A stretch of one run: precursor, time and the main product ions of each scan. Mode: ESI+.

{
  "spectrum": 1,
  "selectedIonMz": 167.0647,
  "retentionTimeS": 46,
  "mass_to_charge": [84.961,107.047,120.082,130.967,131.051,139.041,148.974,149.008,149.062,162.006,167.067],
  "int": [0.23,0.16,0.16,0.21,0.18,0.21,0.14,0.21,0.21,0.21,1.00]
}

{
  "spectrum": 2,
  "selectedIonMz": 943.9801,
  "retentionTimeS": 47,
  "mass_to_charge": [272.080,509.784,704.917,754.324,808.589,819.259,831.704,868.204,887.800,893.149,922.005,928.809,940.278],
  "int": [0.88,0.82,1.00,0.76,0.45,1.00,0.18,0.61,0.70,0.73,0.42,0.45,0.64]
}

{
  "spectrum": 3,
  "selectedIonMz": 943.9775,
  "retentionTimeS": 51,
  "mass_to_charge": [441.877,473.658,506.242,523.362,545.943,580.775,592.865,642.068,689.510,779.750,790.172,796.735,829.035,847.660,921.993,926.928,933.099],
  "int": [0.70,0.26,0.81,0.81,0.74,0.70,0.44,0.48,0.78,1.00,0.48,0.48,0.89,0.52,0.56,0.48,0.44]
}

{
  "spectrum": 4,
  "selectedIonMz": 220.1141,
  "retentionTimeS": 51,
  "mass_to_charge": [90.055,103.073,114.065,124.083,137.111,166.095,177.986,184.094,200.989,202.106,203.112,204.907,220.118],
  "int": [0.10,0.16,0.26,0.20,0.13,0.23,0.27,0.21,0.17,0.38,0.14,0.21,1.00]
}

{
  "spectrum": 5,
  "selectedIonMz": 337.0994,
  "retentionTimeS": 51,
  "mass_to_charge": [97.069,158.056,228.022,258.913,260.939,264.995,269.089,277.122,310.753,319.172,320.939,337.104],
  "int": [0.18,0.16,0.22,0.24,0.14,0.17,0.19,0.22,0.14,0.08,0.20,1.00]
}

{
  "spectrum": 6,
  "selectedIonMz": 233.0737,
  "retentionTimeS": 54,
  "mass_to_charge": [135.082,144.098,171.025,173.081,188.119,189.043,209.949,214.927],
  "int": [0.70,0.38,0.47,0.92,0.65,0.35,1.00,0.38]
}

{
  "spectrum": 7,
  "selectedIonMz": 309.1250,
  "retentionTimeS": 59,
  "mass_to_charge": [117.095,181.049,221.078,235.138,246.069,251.124,261.975,288.096,291.136,293.257,299.903,307.154],
  "int": [0.79,0.58,1.00,0.54,0.65,0.58,0.81,0.49,0.35,0.67,0.49,0.37]
}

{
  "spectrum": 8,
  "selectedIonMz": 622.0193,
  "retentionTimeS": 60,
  "mass_to_charge": [212.911,221.985,225.931,243.953,246.920,248.914,249.936,254.932,270.974,292.006,307.916,311.951,318.009,329.952,338.109,347.875,393.974,413.998,455.994,476.018,476.901,494.566,498.653,498.876,539.984,540.015,594.839,604.436],
  "int": [0.67,0.54,0.59,0.85,0.56,0.56,0.87,0.67,0.49,0.67,0.62,0.51,0.67,0.46,0.67,0.64,0.49,0.72,0.51,0.59,0.67,1.00,0.72,0.51,0.49,0.51,0.54,0.49]
}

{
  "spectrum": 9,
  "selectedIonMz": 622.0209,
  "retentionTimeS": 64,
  "mass_to_charge": [223.939,227.965,245.932,260.142,269.939,270.944,273.998,283.953,289.945,290.922,292.930,321.928,329.963,331.941,333.958,336.942,337.106,367.156,371.969,394.959,458.000,476.001,507.843,539.948,540.005,558.033,558.419,622.030],
  "int": [0.15,0.15,0.14,0.18,0.43,0.19,0.19,0.19,0.17,0.13,0.17,0.19,0.16,0.12,0.16,0.15,0.23,0.18,0.14,0.23,0.20,0.10,0.18,0.19,0.40,0.14,0.11,1.00]
}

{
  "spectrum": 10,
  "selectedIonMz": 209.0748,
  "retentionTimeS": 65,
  "mass_to_charge": [105.032,109.101,145.027,149.057,151.070,152.070,155.071,155.108,171.998,177.079,191.029,191.064,193.051,193.128,205.067],
  "int": [0.67,0.76,0.71,0.81,0.21,0.40,0.69,0.52,0.76,1.00,0.74,0.50,0.71,0.26,0.50]
}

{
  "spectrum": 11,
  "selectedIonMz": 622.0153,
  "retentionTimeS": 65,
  "mass_to_charge": [225.106,225.931,247.938,248.980,265.946,268.939,269.972,270.915,290.983,293.919,332.944,352.952,371.970,397.186,413.978,415.950,445.127,455.978,466.972,477.984,496.073,500.060,513.437,525.478,540.008,544.883,558.015,585.291],
  "int": [0.66,0.57,0.51,0.49,0.69,0.54,0.57,0.86,0.74,0.40,0.43,0.54,1.00,0.49,0.54,0.57,0.71,0.60,0.66,0.69,0.94,0.54,0.80,0.63,0.63,0.77,0.80,0.77]
}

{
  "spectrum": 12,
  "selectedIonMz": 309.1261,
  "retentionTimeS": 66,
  "mass_to_charge": [95.038,140.050,206.123,209.081,215.941,245.042,263.987,267.269,269.046,273.158,293.093,302.017,302.911,307.133,307.255,309.129],
  "int": [0.21,0.15,0.17,0.12,0.24,0.12,0.13,0.15,0.07,0.11,0.17,0.13,0.15,0.07,0.21,1.00]
}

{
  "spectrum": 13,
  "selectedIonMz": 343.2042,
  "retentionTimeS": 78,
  "mass_to_charge": [155.083,156.107,163.078,169.044,179.056,182.058,183.101,183.817,183.906,184.103,184.912,185.077,185.100,216.973,231.085,283.132,297.827,305.085,324.035,328.099,341.081,343.207],
  "int": [0.09,0.12,0.15,0.10,0.10,0.07,1.00,0.04,0.11,0.09,0.09,0.17,0.14,0.08,0.15,0.06,0.05,0.09,0.07,0.10,0.07,0.10]
}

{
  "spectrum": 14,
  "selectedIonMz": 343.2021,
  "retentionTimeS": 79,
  "mass_to_charge": [114.080,123.083,143.107,155.108,163.073,183.029,183.064,183.099,183.795,184.055,184.074,184.104,185.102,194.043,229.127,235.957,257.026,259.057,270.086,279.028,286.880,296.152,325.194,326.017,337.150],
  "int": [0.10,0.04,0.08,0.07,0.08,0.08,0.11,1.00,0.05,0.05,0.03,0.09,0.07,0.08,0.07,0.07,0.07,0.07,0.11,0.06,0.08,0.07,0.07,0.10,0.05]
}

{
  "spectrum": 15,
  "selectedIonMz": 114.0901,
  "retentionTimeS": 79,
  "mass_to_charge": [113.061,114.067,114.091],
  "int": [0.11,0.14,1.00]
}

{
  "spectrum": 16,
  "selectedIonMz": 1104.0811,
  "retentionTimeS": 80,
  "mass_to_charge": [181.022,181.087,181.921,183.063,183.099,184.100,184.128,511.836,583.899,792.895,814.847,854.724,917.342,943.915,944.010,944.961,946.002,964.448,977.312],
  "int": [0.03,0.05,0.04,0.08,1.00,0.12,0.09,0.03,0.03,0.04,0.03,0.05,0.05,0.04,0.10,0.03,0.03,0.07,0.06]
}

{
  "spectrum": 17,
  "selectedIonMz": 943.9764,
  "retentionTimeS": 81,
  "mass_to_charge": [129.055,183.094,330.962,344.858,418.031,506.013,533.116,543.753,562.832,655.903,687.942,694.849,748.368,756.491,939.216,943.988],
  "int": [0.20,0.05,0.23,0.14,0.16,0.17,0.18,0.16,0.19,0.19,0.19,0.12,0.15,0.10,0.10,1.00]
}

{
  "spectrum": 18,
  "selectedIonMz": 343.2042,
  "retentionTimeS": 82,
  "mass_to_charge": [105.035,133.092,138.101,163.083,171.109,182.881,183.098,183.129,184.100,229.106,233.045,240.898,247.026,265.102,268.172,281.215,287.863,301.945,302.679,309.921,312.187,325.184,327.227,341.265],
  "int": [0.11,0.11,0.05,0.11,0.07,0.04,1.00,0.10,0.12,0.09,0.11,0.08,0.06,0.06,0.09,0.11,0.07,0.10,0.05,0.09,0.06,0.07,0.11,0.10]
}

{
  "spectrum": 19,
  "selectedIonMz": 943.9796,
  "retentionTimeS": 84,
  "mass_to_charge": [445.001,614.890,651.036,662.842,694.807,790.989,798.068,838.881,866.995,923.965,928.614,941.622,943.992],
  "int": [0.21,0.17,0.20,0.14,0.15,0.21,0.09,0.12,0.20,0.11,0.09,0.11,1.00]
}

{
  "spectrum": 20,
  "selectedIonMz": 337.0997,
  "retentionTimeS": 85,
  "mass_to_charge": [206.097,207.099,225.103,233.172,234.955,255.063,269.795,285.866,303.195,312.930,320.275,320.889,321.174,337.103],
  "int": [0.14,0.09,0.10,0.09,0.13,0.10,0.03,0.11,0.10,0.20,0.12,0.12,0.11,1.00]
}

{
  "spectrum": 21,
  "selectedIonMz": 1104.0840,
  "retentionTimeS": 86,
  "mass_to_charge": [183.044,183.098,184.100,408.973,496.712,516.976,643.911,807.989,816.867,899.247,912.957,943.990,950.878,1039.187],
  "int": [0.09,1.00,0.13,0.09,0.05,0.08,0.05,0.06,0.05,0.10,0.04,0.05,0.04,0.12]
}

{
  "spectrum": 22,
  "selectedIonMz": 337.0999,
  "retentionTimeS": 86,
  "mass_to_charge": [120.081,151.121,166.082,181.079,190.082,208.155,223.099,231.085,303.185,308.136,314.002,317.168,320.208,320.896,332.046,334.759,337.103],
  "int": [0.11,0.08,0.10,0.10,0.10,0.11,0.08,0.15,0.13,0.08,0.06,0.08,0.07,0.10,0.07,0.05,1.00]
}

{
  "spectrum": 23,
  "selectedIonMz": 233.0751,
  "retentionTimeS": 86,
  "mass_to_charge": [172.966,198.117,222.030,233.077],
  "int": [0.21,0.27,0.12,1.00]
}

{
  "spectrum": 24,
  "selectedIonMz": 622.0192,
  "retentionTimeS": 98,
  "mass_to_charge": [176.041,217.076,254.932,265.942,266.840,276.129,287.957,307.001,316.945,318.080,329.949,331.941,337.106,351.965,374.015,375.109,393.974,456.003,459.988,467.140,473.012,475.994,533.102,539.994,557.939,607.035,620.469],
  "int": [0.56,0.82,0.41,0.44,0.62,0.59,0.68,0.47,0.97,0.50,0.47,0.94,0.50,0.74,0.94,0.82,0.79,0.62,0.74,0.76,0.74,0.53,0.79,1.00,0.44,0.85,0.35]
}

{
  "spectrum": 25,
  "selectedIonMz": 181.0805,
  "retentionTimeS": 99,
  "mass_to_charge": [84.964,97.971,113.953,130.969,139.963,140.048,147.104,158.976,159.968,165.090,165.111,175.986,177.952,181.083],
  "int": [0.14,0.12,0.08,0.16,0.09,0.05,0.09,0.10,0.42,0.08,0.12,0.10,0.12,1.00]
}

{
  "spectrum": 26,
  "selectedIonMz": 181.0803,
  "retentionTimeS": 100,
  "mass_to_charge": [106.942,108.962,113.963,133.978,137.094,139.961,139.977,140.050,141.954,154.041,159.970,165.093,166.074,177.981,178.984,181.082],
  "int": [0.18,0.16,0.26,0.20,0.13,0.20,0.13,0.14,0.12,0.06,0.53,0.07,0.15,0.20,0.11,1.00]
}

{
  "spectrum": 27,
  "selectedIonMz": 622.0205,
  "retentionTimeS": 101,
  "mass_to_charge": [167.935,229.921,245.934,256.930,272.941,274.932,287.944,290.932,331.977,332.940,333.958,351.894,351.961,353.959,365.133,391.976,395.957,407.166,412.957,435.993,440.412,455.983,460.984,476.004,477.980,540.007,556.754,581.937],
  "int": [0.83,0.58,0.75,0.89,0.56,0.75,1.00,0.64,0.50,0.67,0.92,0.56,0.58,0.58,0.92,0.64,0.50,0.50,0.64,0.53,0.58,0.56,0.69,0.78,0.61,0.72,0.50,0.53]
}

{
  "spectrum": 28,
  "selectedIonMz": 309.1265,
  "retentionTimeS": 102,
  "mass_to_charge": [112.085,216.041,253.906,282.090,286.108,290.104,291.115,291.187,302.114],
  "int": [0.51,0.12,1.00,0.31,0.31,0.41,0.47,0.61,0.45]
}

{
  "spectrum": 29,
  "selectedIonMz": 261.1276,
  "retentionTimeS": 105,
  "mass_to_charge": [142.983,167.105,168.108,189.010,206.993,207.139,211.997,214.102,217.072,219.025,227.166,240.028,243.011,243.048,261.131],
  "int": [0.10,0.09,0.05,0.09,0.11,0.12,0.06,0.07,0.12,0.03,0.08,0.12,0.08,0.07,1.00]
}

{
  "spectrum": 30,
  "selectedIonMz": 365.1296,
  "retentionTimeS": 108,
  "mass_to_charge": [133.083,173.139,183.099,186.902,289.165,332.130,335.962,365.133],
  "int": [0.67,0.52,0.48,0.95,0.52,0.71,0.86,1.00]
}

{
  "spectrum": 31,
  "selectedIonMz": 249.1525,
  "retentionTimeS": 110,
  "mass_to_charge": [95.088,95.119,111.118,117.090,146.065,166.057,167.067,181.079,205.041,205.081,231.103,249.156],
  "int": [0.18,0.05,0.13,0.15,0.13,0.12,0.15,0.09,0.13,0.12,0.10,1.00]
}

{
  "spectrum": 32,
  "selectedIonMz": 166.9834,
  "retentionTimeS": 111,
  "mass_to_charge": [84.961,97.030,130.971,148.982,149.057,151.092,166.987],
  "int": [0.14,0.30,0.12,0.17,0.14,0.30,1.00]
}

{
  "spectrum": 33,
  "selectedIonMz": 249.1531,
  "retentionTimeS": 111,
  "mass_to_charge": [115.076,141.087,177.166,178.923,183.097,189.095,214.911,220.020,221.069,223.058,227.998,230.036,230.955,233.102],
  "int": [1.00,0.57,0.83,0.51,0.40,0.46,0.97,0.29,0.40,0.46,0.57,0.74,0.69,0.49]
}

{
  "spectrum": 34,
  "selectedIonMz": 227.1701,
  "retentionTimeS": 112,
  "mass_to_charge": [100.111,101.119,108.088,123.081,131.974,145.099,149.054,151.079,179.069,184.974,209.164,213.069],
  "int": [0.46,0.42,0.46,0.75,0.54,0.46,0.50,0.67,0.54,0.38,1.00,0.46]
}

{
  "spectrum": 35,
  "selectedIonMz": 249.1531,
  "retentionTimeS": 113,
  "mass_to_charge": [126.157,137.900,156.067,214.918,229.987,231.124,241.053,249.155],
  "int": [0.03,0.03,0.20,0.10,0.11,0.13,0.10,1.00]
}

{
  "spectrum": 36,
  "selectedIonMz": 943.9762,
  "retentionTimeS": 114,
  "mass_to_charge": [159.014,225.139,285.176,387.083,424.473,486.811,564.780,566.755,596.993,608.944,617.733,643.825,717.776,722.602,738.210,754.537,769.982,808.000,839.440,894.947,908.996,930.211,940.925,941.872],
  "int": [0.18,0.82,0.26,0.71,0.79,0.24,0.47,0.71,0.59,0.76,1.00,0.47,0.91,0.50,0.53,0.68,0.76,0.38,0.59,0.32,0.56,0.47,0.68,0.91]
}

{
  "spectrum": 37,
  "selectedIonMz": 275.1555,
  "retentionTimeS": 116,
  "mass_to_charge": [101.071,111.080,111.124,112.082,128.108,129.043,129.066,130.050,130.082,130.098,132.056,145.062,147.076,147.111,162.041,173.056,197.006,221.126,239.139,240.124,242.131,256.069,257.100,257.149,257.194,258.150,258.184,275.159],
  "int": [0.07,0.53,0.03,0.03,0.05,0.03,0.11,0.28,0.03,0.03,0.03,0.03,0.22,0.03,0.03,0.04,0.03,0.03,0.11,0.15,0.04,0.03,0.05,1.00,0.05,0.17,0.04,0.13]
}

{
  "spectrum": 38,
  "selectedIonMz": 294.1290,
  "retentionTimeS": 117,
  "mass_to_charge": [84.089,111.083,120.081,130.048,147.070,148.084,151.045,166.048,185.025,202.073,203.035,221.045,221.087,223.082,228.092,234.073,236.126,251.104,254.113,268.108,269.117,270.119,276.123,277.119,280.114,285.128,287.126,289.115],
  "int": [0.16,0.16,0.12,0.19,0.14,0.14,0.14,0.13,0.26,0.13,0.31,0.31,0.52,0.13,0.23,0.15,0.12,0.43,0.20,0.13,0.57,0.41,1.00,0.17,0.21,0.29,0.29,0.12]
}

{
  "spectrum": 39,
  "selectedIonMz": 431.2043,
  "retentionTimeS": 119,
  "mass_to_charge": [111.080,129.067,130.049,147.077,183.042,185.026,201.017,201.057,203.035,219.063,221.041,221.092,240.121,251.108,257.149,258.152,268.088,270.100,275.160,276.164,289.109,309.115,310.108,329.115,330.110,331.091,374.113,429.278],
  "int": [0.31,0.14,0.19,0.14,0.33,0.17,0.10,0.32,0.14,0.21,0.10,0.12,0.18,0.15,1.00,0.21,0.12,0.14,0.54,0.25,0.11,0.11,0.11,0.18,0.11,0.10,0.12,0.12]
}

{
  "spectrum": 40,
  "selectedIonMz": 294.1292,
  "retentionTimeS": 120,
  "mass_to_charge": [83.082,111.151,115.039,123.056,130.048,130.100,146.060,147.075,152.036,166.046,185.002,221.046,221.088,222.086,227.037,250.091,251.109,252.110,255.063,269.059,269.117,269.161,274.872,276.124,276.840,277.122,285.115,287.128],
  "int": [0.20,0.22,0.16,0.17,0.20,0.18,0.20,0.21,0.18,0.29,0.25,0.16,0.61,0.26,0.20,0.16,0.31,0.17,0.16,0.18,0.39,0.27,0.19,1.00,0.16,0.18,0.33,0.53]
}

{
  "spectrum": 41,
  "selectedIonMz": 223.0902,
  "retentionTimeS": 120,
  "mass_to_charge": [137.097,149.057,150.026,163.088,183.094,207.094],
  "int": [0.96,0.63,0.74,1.00,0.67,0.93]
}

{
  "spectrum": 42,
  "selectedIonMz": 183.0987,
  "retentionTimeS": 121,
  "mass_to_charge": [97.062,113.965,119.088,123.082,124.074,125.060,137.097,141.090,142.023,155.118,159.971,160.969,165.091,165.117,166.062,166.082,177.949,177.981,183.102],
  "int": [0.09,0.07,0.07,0.19,0.07,0.23,0.13,0.08,0.08,0.08,0.17,0.07,0.31,0.09,0.07,0.08,0.06,0.05,1.00]
}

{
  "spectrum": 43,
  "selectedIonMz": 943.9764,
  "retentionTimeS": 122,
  "mass_to_charge": [147.963,175.033,201.068,234.089,260.994,353.072,365.137,435.853,444.081,445.871,504.005,575.136,575.761,595.141,623.081,677.987,688.674,705.388,721.516,766.394,776.989,789.993,800.444,831.526,928.202,930.236],
  "int": [0.18,0.55,0.58,0.88,0.58,0.64,0.70,0.79,0.58,0.79,0.58,0.64,0.58,0.30,0.88,0.97,0.70,0.45,0.64,1.00,0.67,0.73,0.48,0.51,0.30,0.36]
}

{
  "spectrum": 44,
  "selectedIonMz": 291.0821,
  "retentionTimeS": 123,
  "mass_to_charge": [95.049,119.049,123.044,133.069,139.038,140.043,147.046,149.025,151.065,161.060,163.048,164.043,165.052,167.061,179.070,181.076,189.053,207.065,208.072,231.070,249.078,255.130,263.092,264.065,264.920,273.065,273.191,291.084],
  "int": [0.11,0.13,0.81,0.13,0.91,0.22,0.17,0.11,0.10,0.11,0.12,0.12,0.33,0.13,0.27,0.10,0.14,0.32,0.10,0.12,0.16,0.11,0.10,0.11,0.16,0.10,0.11,1.00]
}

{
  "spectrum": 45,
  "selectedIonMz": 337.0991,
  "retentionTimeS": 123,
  "mass_to_charge": [113.136,157.054,159.001,210.082,219.063,221.031,223.102,230.906,238.863,243.070,280.014,284.091,291.102,292.906,296.129,310.917,319.147,334.337,335.295,337.103],
  "int": [0.18,0.21,0.03,0.10,0.13,0.11,0.16,0.26,0.08,0.15,0.22,0.13,0.12,0.16,0.10,0.16,0.17,0.06,0.14,1.00]
}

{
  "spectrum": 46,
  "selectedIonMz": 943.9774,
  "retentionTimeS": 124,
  "mass_to_charge": [158.966,179.053,284.191,337.102,349.098,349.976,389.021,416.803,418.915,419.992,422.109,471.151,557.087,568.321,596.059,638.737,654.990,658.200,664.899,684.233,703.839,728.873,804.511,806.336,855.225,879.955,924.019,924.134],
  "int": [0.63,0.40,0.42,0.49,0.56,0.58,0.47,0.44,0.30,0.53,0.49,0.72,0.67,0.65,0.30,0.84,0.47,0.30,0.44,0.40,0.63,0.44,0.58,1.00,0.44,0.60,0.37,0.51]
}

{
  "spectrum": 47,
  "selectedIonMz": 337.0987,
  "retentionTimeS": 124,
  "mass_to_charge": [171.059,199.091,200.101,205.061,238.128,238.869,272.878,319.061,335.185,335.247],
  "int": [0.75,0.62,1.00,0.56,0.94,0.94,0.75,0.87,0.75,0.75]
}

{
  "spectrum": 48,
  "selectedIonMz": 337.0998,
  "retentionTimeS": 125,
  "mass_to_charge": [108.072,175.110,182.814,209.081,217.014,221.090,225.010,237.035,237.124,243.033,245.096,268.106,276.089,284.873,294.202,301.121,312.194,313.162,318.044,319.133,320.165,321.188,323.172,329.027,335.182,335.251,337.102],
  "int": [0.06,0.08,0.05,0.06,0.05,0.09,0.07,0.06,0.07,0.05,0.06,0.10,0.05,0.09,0.05,0.07,0.03,0.07,0.04,0.07,0.07,0.07,0.04,0.05,0.03,0.05,1.00]
}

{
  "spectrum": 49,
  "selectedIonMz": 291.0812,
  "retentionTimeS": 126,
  "mass_to_charge": [85.028,86.028,101.063,113.059,123.045,139.038,147.046,148.047,165.058,169.083,172.076,179.074,181.052,191.022,199.076,204.118,207.065,209.958,231.064,239.078,251.090,274.160,274.905,276.095,282.151],
  "int": [0.53,0.27,0.33,0.29,0.65,1.00,0.33,0.33,0.16,0.33,0.30,0.35,0.33,0.35,0.19,0.23,0.15,0.17,0.25,0.20,0.20,0.17,0.19,0.23,0.27]
}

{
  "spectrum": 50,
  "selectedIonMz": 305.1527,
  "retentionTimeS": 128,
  "mass_to_charge": [107.049,113.056,113.091,122.038,135.120,136.077,137.060,138.066,139.048,166.077,173.152,179.074,199.096,207.099,234.031,236.073,247.108,254.786,257.064,261.087,275.087,279.811,286.135,287.113,291.024,292.129,305.156],
  "int": [0.04,0.08,0.06,0.03,0.03,0.07,0.09,0.12,0.05,0.05,0.04,0.03,0.05,0.05,0.03,0.04,0.05,0.05,0.04,0.04,0.04,0.04,0.04,0.08,0.06,0.05,1.00]
}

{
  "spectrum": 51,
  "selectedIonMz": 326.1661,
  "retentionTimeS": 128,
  "mass_to_charge": [105.072,110.070,139.046,139.076,159.082,163.151,180.195,203.052,245.145,247.145,252.142,253.151,254.151,263.146,265.157,279.002,280.166,280.234,281.133,281.170,282.181,283.189,285.290,301.077,305.899,308.940,309.203,326.171],
  "int": [0.05,0.06,0.06,0.04,0.05,0.06,0.07,0.06,0.05,0.06,0.05,0.05,0.06,0.05,0.08,0.06,0.59,0.06,0.06,0.07,0.08,0.07,0.04,0.05,0.04,0.08,0.04,1.00]
}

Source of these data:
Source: Homo sapiens
Instrument: maXis
Method: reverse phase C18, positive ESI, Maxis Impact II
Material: skin swab, armpit
Clinical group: healthy
Time: Week 4
Data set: Lululemon clothes study
